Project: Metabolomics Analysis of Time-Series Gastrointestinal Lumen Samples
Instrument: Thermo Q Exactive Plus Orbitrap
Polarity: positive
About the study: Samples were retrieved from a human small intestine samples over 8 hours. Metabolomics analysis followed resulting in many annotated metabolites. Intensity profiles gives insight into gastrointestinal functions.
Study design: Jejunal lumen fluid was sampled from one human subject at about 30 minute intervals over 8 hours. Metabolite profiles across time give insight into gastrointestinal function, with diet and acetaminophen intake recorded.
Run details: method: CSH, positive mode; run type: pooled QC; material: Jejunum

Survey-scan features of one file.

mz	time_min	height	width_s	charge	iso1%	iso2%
214.1447	5.83	4.4e5	3	-	-	-
745.6248	5.83	2.3e5	4	1	59	-
574.5198	5.84	2.0e5	4	1	46	-
638.6107	5.84	1.9e5	4	1	46	-
214.1062	5.85	4.4e5	22	-	-	-
356.9108	5.85	3.2e5	22	-	-	-
198.1775	5.85	3.0e5	16	-	-	-
964.7856	5.85	2.3e5	7	-	-	-
792.6001	5.85	2.0e5	3	1	56	-
762.5618	5.85	1.1e6	4	1	55	17
692.4831	5.85	8.5e5	4	1	49	14
675.4565	5.85	3.6e5	4	1	43	-
936.7534	5.85	2.5e5	6	1	66	-
720.5147	5.86	9.8e5	4	1	43	11
776.5773	5.86	9.8e5	4	1	58	17
420.8867	5.86	3.1e5	21	-	-	-
139.1235	5.87	7.8e5	5	-	-	-
668.6219	5.87	3.3e5	5	1	63	-
663.4989	5.87	3.0e5	9	1	50	-
603.3144	5.87	2.3e5	5	-	-	-
965.7882	5.87	1.7e5	5	-	-	-
144.1752	5.87	1.5e5	11	-	-	-
214.0748	5.88	5.3e5	52	-	-	-
214.0678	5.88	2.1e5	14	-	-	-
604.3163	5.88	1.6e5	3	1	31	-
530.8627	5.88	1.6e5	12	-	-	-
608.5275	5.88	6.7e5	5	1	40	-
547.3476	5.88	3.2e5	5	1	51	-
636.5592	5.89	3.2e5	5	1	32	-
629.4565	5.89	2.7e5	4	1	42	-
941.7094	5.90	4.0e5	7	1	49	-
214.0713	5.90	2.9e5	19	-	-	-
588.5012	5.91	5.8e5	5	1	47	-
220.9351	5.91	2.9e5	21	-	-	-
198.1781	5.91	2.0e5	4	-	-	-
616.5339	5.92	5.7e5	5	1	36	-
593.4566	5.92	5.2e5	6	1	49	-
652.5541	5.92	4.4e5	5	1	45	-
158.9647	5.92	2.7e5	22	-	-	-
969.7405	5.92	1.9e5	5	1	76	-
216.9235	5.92	5.6e5	21	-	-	-
125.1079	5.92	4.3e5	78	-	-	-
472.9040	5.92	3.2e5	21	-	-	-
398.8992	5.92	1.7e5	12	-	-	-
214.1504	5.93	5.3e5	3	-	-	-
214.1095	5.93	2.9e5	7	-	-	-
352.8991	5.93	2.8e5	20	-	-	-
804.5503	5.93	1.6e5	8	-	-	-
774.6042	5.94	5.4e5	10	1	54	-
540.8916	5.94	2.8e5	21	-	-	-
532.4416	5.95	1.2e6	4	1	33	8
537.5375	5.95	7.1e5	5	1	37	-
602.5201	5.95	4.1e5	4	1	28	28
515.4150	5.95	3.9e5	5	1	31	-
559.5197	5.95	3.1e5	5	-	-	-
553.3710	5.95	2.4e5	4	1	45	-
721.5635	5.95	9.5e5	5	1	41	-
540.5373	5.95	4.7e5	5	1	51	-
582.5957	5.95	3.8e5	4	1	39	-
562.5195	5.95	3.7e5	4	1	42	-
139.1235	5.96	7.0e5	3	-	-	-
196.1808	5.96	1.7e5	4	-	-	-
813.6238	5.97	7.1e5	5	1	28	-
288.9232	5.97	5.6e5	23	-	-	-
624.6428	5.97	3.1e5	5	-	-	-
294.9401	5.97	2.9e5	21	-	-	-
638.6582	5.97	2.9e5	4	1	41	-
608.8792	5.97	2.4e5	15	-	-	-
336.2521	5.97	2.1e5	9	-	-	-
606.5484	5.97	1.8e5	3	1	26	-
258.1508	5.97	1.8e5	5	-	-	-
466.8870	5.97	1.7e5	21	-	-	-
217.1057	5.97	1.6e5	12	-	-	-
683.5250	5.98	9.1e5	4	1	48	10
706.6010	5.98	8.9e5	4	1	51	-
429.2418	5.98	8.8e5	21	1	28	-
279.2331	5.98	5.8e5	5	-	-	-
748.6481	5.98	4.0e5	3	1	42	-
320.2574	5.98	3.9e5	21	1	13	-
803.5472	5.98	3.2e5	17	-	-	-
318.2418	5.98	2.6e5	21	-	-	-
762.6638	5.98	2.4e5	4	1	35	-
225.2101	5.98	2.1e5	21	-	-	-
534.8748	5.98	1.8e5	11	-	-	-
239.2257	5.98	1.7e5	6	-	-	-
173.0792	5.98	1.5e5	3	-	-	-
430.9154	5.99	6.2e5	22	-	-	-
135.1021	5.99	4.9e5	11	-	-	-
488.8745	5.99	2.4e5	15	-	-	-
252.0467	5.99	2.0e5	10	-	-	-
362.9277	5.99	6.2e5	22	-	-	-
278.8943	5.99	1.8e5	12	-	-	-
218.9207	5.99	1.8e5	20	-	-	-
214.9580	5.99	1.6e5	10	-	-	-
655.4728	6.00	1.1e6	2	1	48	-
662.5751	6.00	9.7e5	2	1	39	-
158.1909	6.00	1.5e5	6	-	-	-
746.6079	6.01	2.2e5	4	-	-	-
424.8983	6.01	2.1e5	14	-	-	-
609.5307	6.01	1.6e5	2	-	-	-
214.1466	6.01	7.6e5	6	-	-	-
1075.7170	6.01	6.1e5	3	1	78	-
1301.9487	6.01	5.2e5	3	1	104	-
617.5171	6.01	1.7e5	2	-	-	-
576.5252	6.02	2.1e5	3	-	-	-
1363.8601	6.03	4.8e5	4	1	93	-
142.0044	6.03	3.9e5	5	-	-	-
889.4012	6.03	3.2e5	5	-	-	-
753.4248	6.04	9.5e5	6	-	-	-
821.4142	6.04	7.1e5	5	-	-	-
191.3968	6.04	4.4e5	5	-	-	-
639.6416	6.04	3.9e5	4	-	-	-
712.5264	6.04	3.7e5	6	-	-	-
706.4980	6.05	1.1e6	4	-	-	-
251.0478	6.05	1.0e6	5	-	-	-
177.1302	6.05	6.8e5	6	-	-	-
214.0316	6.05	6.4e5	9	-	-	-
149.7626	6.05	2.9e5	3	-	-	-
684.4960	6.05	2.4e5	5	-	-	-
149.2154	6.05	2.1e5	3	-	-	-
188.1390	6.05	1.8e5	6	-	-	-
695.5018	6.05	1.1e6	5	1	20	-
1398.9945	6.05	6.5e5	5	1	102	55
723.5127	6.05	6.1e5	3	-	-	-
663.7630	6.05	6.0e5	4	-	-	-
642.5088	6.05	2.6e5	5	-	-	-
750.9321	6.05	2.1e5	4	-	-	-
158.0236	6.05	2.0e5	4	-	-	-
335.7277	6.05	1.9e5	2	-	-	-
166.1117	6.06	1.2e6	4	-	-	-
152.0626	6.06	1.0e6	4	-	-	-
191.1462	6.06	9.8e5	4	-	-	-
723.5346	6.06	7.7e5	4	-	-	-
149.3232	6.06	7.4e5	3	-	-	-
170.3683	6.06	6.2e5	4	-	-	-
663.1363	6.06	5.8e5	4	-	-	-
792.6096	6.06	5.2e5	5	-	-	-
765.6620	6.06	5.2e5	4	-	-	-
168.0575	6.06	4.5e5	3	-	-	-
648.4315	6.06	4.5e5	3	-	-	-
170.3727	6.06	4.0e5	4	-	-	-
149.4349	6.06	3.8e5	3	-	-	-
152.3265	6.06	3.7e5	4	-	-	-
764.1811	6.06	2.1e5	4	-	-	-
149.8741	6.06	2.1e5	5	-	-	-
152.3296	6.06	1.9e5	4	-	-	-
777.5709	6.06	1.9e5	4	-	-	-
1357.9498	6.06	1.7e5	4	-	-	-
772.6325	6.07	1.1e6	3	1	46	-
177.1252	6.07	1.1e6	6	-	-	-
214.1024	6.07	1.1e6	11	-	-	-
187.6422	6.07	9.4e5	5	-	-	-
170.1221	6.07	8.3e5	4	-	-	-
191.3914	6.07	8.1e5	5	-	-	-
187.8876	6.07	8.1e5	5	-	-	-
166.1162	6.07	7.9e5	4	-	-	-
233.0371	6.07	7.6e5	4	-	-	-
149.2118	6.07	7.5e5	3	-	-	-
754.4295	6.07	6.9e5	4	-	-	-
177.3761	6.07	5.4e5	6	-	-	-
153.0703	6.07	5.4e5	4	-	-	-
653.6579	6.07	4.9e5	6	-	-	-
187.8929	6.07	4.4e5	5	-	-	-
860.6346	6.07	2.5e5	5	-	-	-
166.3630	6.07	2.3e5	4	-	-	-
858.6192	6.07	2.1e5	4	-	-	-
737.5105	6.07	2.1e5	4	-	-	-
633.4114	6.07	1.9e5	4	-	-	-
139.1235	6.07	8.7e5	17	-	-	-
304.1765	6.07	8.2e5	4	-	-	-
152.4380	6.07	2.8e5	5	-	-	-
215.0262	6.07	2.0e5	4	-	-	-
1364.8626	6.08	4.3e5	1	-	-	-
177.3808	6.08	3.4e5	5	-	-	-
822.4190	6.08	1.9e5	3	-	-	-
688.4482	6.09	4.1e5	4	-	-	-
1075.7177	6.10	6.1e5	3	-	-	-
1302.9508	6.10	5.2e5	3	1	53	-
536.5329	6.10	3.0e5	5	-	-	-
159.0273	6.10	1.5e5	15	-	-	-
214.1015	6.10	9.6e5	10	-	-	-
214.1490	6.10	7.3e5	6	-	-	-
1077.7247	6.10	2.3e5	3	-	-	-
760.5897	6.11	1.8e5	3	-	-	-
608.5273	6.12	6.3e5	4	1	46	-
773.5414	6.12	2.1e5	2	-	-	-
655.4724	6.12	2.8e5	3	1	44	-
794.6149	6.14	5.1e5	8	1	40	-
142.9968	6.14	2.7e5	7	-	-	-
613.4832	6.14	2.4e5	4	1	46	-
608.8794	6.14	2.3e5	15	-	-	-
415.2742	6.15	2.5e5	25	-	-	-
214.0714	6.16	3.4e5	20	-	-	-
520.4745	6.16	2.4e5	4	-	-	-
214.1130	6.16	1.7e5	11	-	-	-
186.2225	6.16	1.6e5	2	-	-	-
436.3288	6.16	1.5e5	4	-	-	-
142.0044	6.17	3.4e5	5	-	-	-
220.9352	6.17	2.8e5	27	-	-	-
759.6411	6.17	2.4e5	5	1	56	-
